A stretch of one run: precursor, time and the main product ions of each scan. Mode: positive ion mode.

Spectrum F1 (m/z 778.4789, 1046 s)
strong (>30%): 657.492 761.531
medium (5-30%): 655.037 656.378
weak (<5%): 331.162 459.194 479.146 551.542 552.519 553.527 569.800 593.722 672.571 673.462 690.714 702.660 719.600 759.332

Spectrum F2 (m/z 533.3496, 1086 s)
strong (>30%): 296.235 413.159 414.280 415.508 417.404 448.847 459.459 470.405 471.466 473.441 474.358 475.191 489.549 515.445 516.404 524.740 525.368
medium (5-30%): 313.271

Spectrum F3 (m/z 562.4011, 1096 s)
strong (>30%): 544.462 545.610
medium (5-30%): 212.220 215.133 238.184 250.207 349.235 354.412 397.865 432.477 445.474 474.673 475.431 485.548 502.524 503.334 517.496 527.440

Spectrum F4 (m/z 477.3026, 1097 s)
strong (>30%): 420.306 421.272
medium (5-30%): 364.275 365.269
weak (<5%): 419.330 422.069 434.119 459.517 460.402

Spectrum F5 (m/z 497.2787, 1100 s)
strong (>30%): 184.073 442.220 497.279
medium (5-30%): 185.077 186.078 441.217
weak (<5%): 91.881 98.886 110.028 167.979 261.157 302.702 449.197 480.333

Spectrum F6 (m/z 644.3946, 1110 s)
strong (>30%): 523.359 627.462
medium (5-30%): 419.270 581.476 626.690
weak (<5%): 296.168 344.199 353.403 453.349 459.392 465.413 529.672 568.565 583.518

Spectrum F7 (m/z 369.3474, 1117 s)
strong (>30%): 106.093 351.365
medium (5-30%): 148.964 169.092 183.084 233.141 279.183 305.289 308.225 309.364 311.122 313.281 323.192 324.271 327.210 333.400 337.318 352.342

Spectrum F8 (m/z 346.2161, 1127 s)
strong (>30%): 207.059 311.124 328.384
medium (5-30%): 135.161 208.101 233.133 329.209
weak (<5%): 117.116 163.020 167.093 216.067 218.139 258.155 272.134 282.932 284.271 286.222 300.337

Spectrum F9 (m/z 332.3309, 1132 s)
strong (>30%): 91.027 135.919 234.859 244.308 247.088 276.257 304.329
medium (5-30%): 92.129 95.129 177.210 198.194 205.146 220.161 230.286 251.116 255.216 269.245 272.165

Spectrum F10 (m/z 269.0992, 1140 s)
strong (>30%): 233.219 251.217
medium (5-30%): 111.099 113.089 123.106 127.087 137.061 149.195 193.226 211.210 237.203
weak (<5%): 107.081 125.094 134.963 141.057 155.087 209.212 252.242

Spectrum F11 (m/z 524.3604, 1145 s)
strong (>30%): 184.073 185.077
medium (5-30%): 186.077
weak (<5%): 104.107 133.086 167.979 185.990 463.221 481.225 506.350 524.358

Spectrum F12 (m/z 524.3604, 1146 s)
strong (>30%): 184.030 506.433 507.563
medium (5-30%): 185.017 186.019
weak (<5%): 125.111 167.916 325.237 328.338 437.442 440.799 455.373 461.428 463.391 464.368 479.550 504.521 516.008

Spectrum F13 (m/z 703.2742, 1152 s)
strong (>30%): 149.023 217.086 235.096 383.112 401.122
medium (5-30%): 133.086 177.112 184.073 199.075 303.157 469.186 555.352 556.355 617.203 703.274
weak (<5%): 117.092 297.038 433.165

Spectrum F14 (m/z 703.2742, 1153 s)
strong (>30%): 617.251 685.535 686.517
medium (5-30%): 184.018 235.035 383.147 469.244 503.382 657.516 658.442
weak (<5%): 271.249 309.317 315.187 316.268 353.164 531.162 597.510 618.319

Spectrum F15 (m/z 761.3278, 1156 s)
strong (>30%): 184.111
medium (5-30%): 185.094 243.249 312.289 409.264 438.808 459.481 506.317 590.534 597.059 641.884 702.514 705.623 743.589
weak (<5%): 471.444 547.404 587.564 614.522

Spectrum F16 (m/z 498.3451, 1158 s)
strong (>30%): 437.259 480.420
medium (5-30%): 183.996 185.032 186.112 481.476
weak (<5%): 105.094 167.998 438.314 453.436 463.499 478.564 487.444

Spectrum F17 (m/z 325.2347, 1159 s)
strong (>30%): 307.359
medium (5-30%): 151.139 169.091 181.220 203.200 229.251 241.275 253.270 255.299 265.224 267.246 271.326 279.329 289.348 308.241
weak (<5%): 123.137 155.072 223.271

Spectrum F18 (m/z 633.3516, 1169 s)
strong (>30%): 216.123 419.230 633.351
medium (5-30%): 123.117 136.052 383.253 570.349 597.376
weak (<5%): 100.075 159.066 176.093 202.107 218.131 242.139 298.202 445.240 539.334 567.363

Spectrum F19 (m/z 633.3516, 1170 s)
strong (>30%): 216.137 419.245 597.443
medium (5-30%): 383.348 451.785 567.422 570.459 615.515
weak (<5%): 298.221 341.256 470.756 498.320 501.468 539.457 557.443 573.108 589.426 598.729

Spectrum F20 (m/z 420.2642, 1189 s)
strong (>30%): 402.386 403.365
medium (5-30%): 123.014 151.076 236.081 265.170 276.179 318.374 329.197 343.177 344.270 375.435 384.338 385.433 388.381 397.147 408.991 412.004

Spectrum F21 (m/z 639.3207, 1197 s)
strong (>30%): 611.451
medium (5-30%): 369.249 583.393
weak (<5%): 313.235 433.224 527.296 621.411

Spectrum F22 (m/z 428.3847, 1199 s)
strong (>30%): 270.319 309.362 340.979 410.455 411.380
medium (5-30%): 185.218 204.127 255.222 269.302 287.259 316.362 319.139 342.081 358.692 364.833 381.802 386.265 393.422

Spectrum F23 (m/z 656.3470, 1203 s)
strong (>30%): 639.510
medium (5-30%): 199.118 376.299 457.383 470.431 515.489 544.500 545.487 571.532 584.286 589.928 596.568 598.646 610.700 621.480 638.485
weak (<5%): 307.211 524.398

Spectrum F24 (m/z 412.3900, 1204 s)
strong (>30%): 365.399 394.432 395.394
medium (5-30%): 255.250 290.299 304.964 307.220 335.331 348.422 352.387 353.254 366.405 367.446 369.329 376.434
weak (<5%): 289.237 327.322 370.237

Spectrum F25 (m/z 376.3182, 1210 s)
strong (>30%): 335.164 358.274 359.268
medium (5-30%): 107.113 149.168 155.051 233.274 246.228 274.169 293.267 301.818 306.293 315.225 316.252 317.320 326.742 341.231 345.324

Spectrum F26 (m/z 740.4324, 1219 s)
strong (>30%): 371.257
medium (5-30%): 307.314 324.175 453.342 524.346 526.519 571.302 639.377 641.583 654.735 679.400 680.452 681.561 687.220
weak (<5%): 331.289 484.155 525.593 693.580

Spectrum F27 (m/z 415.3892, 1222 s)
strong (>30%): 336.370 352.381
medium (5-30%): 142.145 193.168 212.198 226.166 228.220 334.362 347.276 369.682 379.461 397.427 398.397
weak (<5%): 128.118 224.182 242.177 371.422 399.448

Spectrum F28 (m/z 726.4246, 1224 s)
strong (>30%): 627.659 628.716 639.460 666.678
medium (5-30%): 405.816 544.374 606.487 623.467 640.468 641.523 650.406 665.573 667.657 669.310 680.152 689.721 708.560 718.693

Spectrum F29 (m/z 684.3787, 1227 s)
strong (>30%): 369.182 569.401 611.326 639.320
medium (5-30%): 110.931 136.836 181.026 287.982 341.017 355.070 359.030 418.975 429.088 433.154 525.097 583.256 592.072 670.645

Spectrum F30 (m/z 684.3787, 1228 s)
strong (>30%): 639.497
medium (5-30%): 429.128 569.537
weak (<5%): 341.102 355.201 395.356 400.407 521.432 544.359 581.237 613.528 624.472 626.627 629.474 656.700 666.314 667.538 675.491

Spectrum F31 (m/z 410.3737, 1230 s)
strong (>30%): 350.374 352.388
medium (5-30%): 365.320 369.284 392.410 393.472
weak (<5%): 130.092 148.158 168.148 221.214 279.226 307.329 310.205 364.341 368.350 374.701 382.367 402.469

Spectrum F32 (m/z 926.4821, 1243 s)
strong (>30%): 419.133 511.507 759.595 873.604 891.664 909.552
medium (5-30%): 475.461 569.429 609.507 712.570 729.457 741.682 748.772 777.451 779.616 835.586 861.741 895.044

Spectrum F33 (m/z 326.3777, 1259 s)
strong (>30%): 326.378
medium (5-30%): 298.310

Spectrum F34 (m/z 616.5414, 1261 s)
strong (>30%): 503.495 504.494
medium (5-30%): 475.490 477.558 502.564 608.329
weak (<5%): 140.103 141.183 363.337 364.285 365.453 390.419 462.565 490.760 505.487 531.211 598.652 599.523

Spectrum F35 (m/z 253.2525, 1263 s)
strong (>30%): 235.250
medium (5-30%): 109.121 111.141 123.042 137.103 139.109 151.162 165.154 175.119 193.204 195.220 211.014 217.239
weak (<5%): 127.092 169.095 191.197 226.185 237.173

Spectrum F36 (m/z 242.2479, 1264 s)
strong (>30%): 224.154
medium (5-30%): 109.040 182.184 184.029 187.113 207.142 225.180 226.153
weak (<5%): 102.009 183.049

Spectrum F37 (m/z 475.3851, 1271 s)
strong (>30%): 209.151 321.275 363.273
medium (5-30%): 176.193 196.060 210.075 228.087 259.129 310.870 337.016 404.248 406.128 416.505

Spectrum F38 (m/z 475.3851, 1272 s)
strong (>30%): 419.368 457.419 458.514
medium (5-30%): 149.073 225.178 249.258 293.267 301.320 363.378 377.337 401.302 415.291 417.453 420.378 433.509 440.415 443.428 445.130

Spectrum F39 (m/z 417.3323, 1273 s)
strong (>30%): 354.318
medium (5-30%): 305.113 336.395 399.348 400.326
weak (<5%): 169.042 212.266 223.113 228.159 253.292 319.262 333.047 335.658 343.222 357.116 358.392 361.262 372.325

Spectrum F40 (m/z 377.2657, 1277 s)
strong (>30%): 377.266
weak (<5%): 95.085 123.080 128.953 133.085 205.766 224.959 261.209 265.178 267.090 275.800 327.847

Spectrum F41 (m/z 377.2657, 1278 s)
strong (>30%): 195.094 359.343
medium (5-30%): 89.096 133.025 150.997 177.154 257.245 265.188 279.121 293.269 305.272 317.359 318.227 335.213 345.327
weak (<5%): 196.191 248.228 303.365

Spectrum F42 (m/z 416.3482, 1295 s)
strong (>30%): 371.307 381.385 398.400 399.350
medium (5-30%): 117.085 221.139 248.915 255.164 297.206 314.382 319.394 335.043 353.363 355.230 356.384 358.326 361.345 375.315

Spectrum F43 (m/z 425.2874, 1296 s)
strong (>30%): 407.400 408.332
medium (5-30%): 149.058 253.206 281.350 293.298 295.259 296.213 303.317 361.363 365.404 367.392 381.179 383.394 389.415 393.473 397.297 406.193

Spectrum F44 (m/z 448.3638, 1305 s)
strong (>30%): 171.146 371.109 403.276
medium (5-30%): 100.122 289.265 310.205 327.856 329.232 341.799 385.323 388.267 390.932 402.658 413.343 430.397 431.414 432.166
weak (<5%): 141.168

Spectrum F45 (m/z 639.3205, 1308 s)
strong (>30%): 611.401
medium (5-30%): 369.188 583.323
weak (<5%): 387.235 433.184 527.256 555.409 621.514

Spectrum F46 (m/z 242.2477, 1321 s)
strong (>30%): 186.144 200.229 224.126
medium (5-30%): 85.044 134.125 141.033 182.100 183.995 187.059 196.219 214.142 225.137
weak (<5%): 129.084

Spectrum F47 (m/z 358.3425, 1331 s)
strong (>30%): 234.292 300.042 312.822 340.376 341.279
medium (5-30%): 156.109 172.178 182.141 192.203 215.053 236.189 241.297 257.268 260.275 269.187 288.773 302.372 317.142

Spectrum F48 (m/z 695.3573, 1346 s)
strong (>30%): 369.296 420.415 565.134 632.398 635.647 659.244 678.651 686.978
medium (5-30%): 269.243 395.120 407.236 536.571 592.207 619.371 622.558 645.604 676.545 677.631

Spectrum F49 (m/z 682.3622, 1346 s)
strong (>30%): 581.242 637.305
medium (5-30%): 525.180
weak (<5%): 393.086

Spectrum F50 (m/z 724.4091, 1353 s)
strong (>30%): 591.628 600.849 623.539 625.731 626.687 637.361 638.551 647.516 659.549 675.370 682.240 690.461 705.904 706.586 716.170
medium (5-30%): 399.679 498.590 679.651

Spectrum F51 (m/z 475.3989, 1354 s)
strong (>30%): 321.276 363.274 475.399
medium (5-30%): 209.151 291.229 403.354 460.375
weak (<5%): 140.107 235.167 249.181 289.062 289.214 345.124 347.292 348.249 363.129 401.338 404.313

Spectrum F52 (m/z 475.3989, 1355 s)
strong (>30%): 363.260 419.221
medium (5-30%): 321.254 364.233 457.361 460.386 461.389
weak (<5%): 209.117 291.240 303.296 322.300 401.388 404.455 420.296 439.287 458.400 459.245 466.756

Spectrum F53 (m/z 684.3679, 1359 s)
strong (>30%): 583.249 639.311
medium (5-30%): 429.090 569.402 582.244 638.306
weak (<5%): 107.095 108.108 164.929 221.087 250.732 341.018 355.070 359.029 494.513 526.186 527.187 581.244

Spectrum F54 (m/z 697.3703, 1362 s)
strong (>30%): 581.242 637.304
medium (5-30%): 393.089 525.180 659.286
weak (<5%): 125.964 268.832 277.993 324.049 339.882 469.114 511.292 599.492 643.386 657.987 660.284 670.691

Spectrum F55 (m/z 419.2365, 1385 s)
strong (>30%): 116.980 221.094 297.159
medium (5-30%): 193.056 219.070 401.403
weak (<5%): 121.085 167.127 181.061 323.138 341.292 363.222 402.368

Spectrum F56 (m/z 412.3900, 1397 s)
strong (>30%): 394.414 395.268
medium (5-30%): 221.252 282.287 291.338 299.267 301.222 327.108 352.334 367.381 370.264 376.243 377.362 380.389 397.091
weak (<5%): 292.135 337.329 349.372

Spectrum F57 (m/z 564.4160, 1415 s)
strong (>30%): 480.388 508.479
medium (5-30%): 424.439 472.105 479.187 481.359 490.467 509.683 528.627 546.595 547.464
weak (<5%): 478.351 501.345 503.609 504.441 506.217 520.544 535.186

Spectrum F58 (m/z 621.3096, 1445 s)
strong (>30%): 565.308
medium (5-30%): 566.379
weak (<5%): 415.266 433.277 603.533 604.452 612.653

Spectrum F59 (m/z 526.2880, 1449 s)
strong (>30%): 465.327 508.469
medium (5-30%): 184.005 185.028 186.077 507.565 509.471
weak (<5%): 167.995 327.213 441.354 463.447 466.441 470.312 480.451 481.489 483.491 506.616 518.016

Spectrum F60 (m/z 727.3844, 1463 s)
strong (>30%): 613.268 669.330
medium (5-30%): 369.183 557.209
weak (<5%): 166.792 184.073 232.245 273.937 287.104 301.154 413.224 479.081 533.283

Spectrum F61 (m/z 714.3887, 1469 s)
strong (>30%): 369.182 613.268 669.330
medium (5-30%): 557.206
weak (<5%): 181.026 301.156 313.120 501.141

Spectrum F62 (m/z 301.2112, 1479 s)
strong (>30%): 240.228 283.314
medium (5-30%): 100.972 105.944 109.048 141.029 161.137 171.083 188.959 203.242 217.094 227.066 237.241 240.975 245.227 255.273 256.180 284.272

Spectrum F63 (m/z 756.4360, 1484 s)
strong (>30%): 669.433 697.668
medium (5-30%): 183.976 573.693 671.670 698.810 738.716 739.514
weak (<5%): 409.350 421.467 500.326 572.560 596.924 639.786 670.538 680.560 684.719 691.472

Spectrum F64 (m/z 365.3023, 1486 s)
strong (>30%): 347.331
medium (5-30%): 96.996 123.109 199.163 225.278 231.214 235.240 253.317 305.323 319.375 321.256 329.383 348.249
weak (<5%): 95.092 227.265 291.349 309.295 356.298

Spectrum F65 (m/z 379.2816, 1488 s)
strong (>30%): 319.199 361.366
medium (5-30%): 239.201 317.321 320.196 321.361 323.323 327.304 333.326 337.381 362.307
weak (<5%): 209.238 277.283 301.282 309.342 316.347 336.288 370.856

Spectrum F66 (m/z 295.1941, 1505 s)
strong (>30%): 295.194
weak (<5%): 95.085 97.101 109.101 111.117 123.117 137.133 277.251

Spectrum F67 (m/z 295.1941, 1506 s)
strong (>30%): 277.264
medium (5-30%): 83.104 95.102 97.057 109.059 111.128 123.115 125.123 137.125 141.139 151.125 165.201 179.175 193.191 235.291 253.169 263.315 278.237

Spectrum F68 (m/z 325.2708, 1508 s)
strong (>30%): 307.287
medium (5-30%): 123.097 137.151 179.151 181.154 205.230 267.227 289.238 308.299
weak (<5%): 111.114 139.028 151.111 153.052 223.143 247.137 263.186 265.216 279.349

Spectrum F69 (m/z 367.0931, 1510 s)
strong (>30%): 123.027 309.079 311.243 349.411
medium (5-30%): 109.074 125.057 137.068 139.133 151.065 193.191 237.301 247.254 255.132 293.213 304.232 307.255 331.344 340.068

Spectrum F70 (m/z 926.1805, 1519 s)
strong (>30%): 552.240 570.198
medium (5-30%): 340.172 501.374 502.273 524.193 534.166 573.564 649.389 669.507 685.348 718.034 805.815 839.708
weak (<5%): 499.237 628.537 784.694 848.803

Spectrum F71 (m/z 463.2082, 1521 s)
strong (>30%): 224.979 463.212
medium (5-30%): 184.889 223.978 243.136 350.278 461.193
weak (<5%): 123.117 133.978 147.116 164.919 184.977 285.329 307.265 315.054 433.238 459.184

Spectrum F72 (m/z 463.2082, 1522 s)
strong (>30%): 390.256 445.436 446.260
medium (5-30%): 207.069 237.161 243.269 247.298 305.317 319.256 320.284 376.342 389.360 403.329 405.452 407.374 418.378 444.424 454.502

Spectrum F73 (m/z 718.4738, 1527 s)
strong (>30%): 184.073 255.232 301.164
medium (5-30%): 101.059 115.075 183.101 187.097 201.112 201.185 241.143 255.159 441.321
weak (<5%): 111.044 129.054 169.087 241.215 281.695 455.335

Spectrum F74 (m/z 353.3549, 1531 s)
strong (>30%): 335.296
medium (5-30%): 97.087 109.077 111.134 123.106 125.146 137.146 151.177 179.169 191.182 193.199 275.307 281.341 293.328 317.392 321.326 326.386
weak (<5%): 307.322

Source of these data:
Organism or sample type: Homo sapiens
Instrument: LTQ Orbitrap Velos
Preparation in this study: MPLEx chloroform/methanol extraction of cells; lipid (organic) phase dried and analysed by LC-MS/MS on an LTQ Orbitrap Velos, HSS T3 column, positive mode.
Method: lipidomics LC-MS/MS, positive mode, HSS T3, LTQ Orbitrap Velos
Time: 48 h
Material: primary lung fibroblasts
Treatment: icMERS-CoV infection
Data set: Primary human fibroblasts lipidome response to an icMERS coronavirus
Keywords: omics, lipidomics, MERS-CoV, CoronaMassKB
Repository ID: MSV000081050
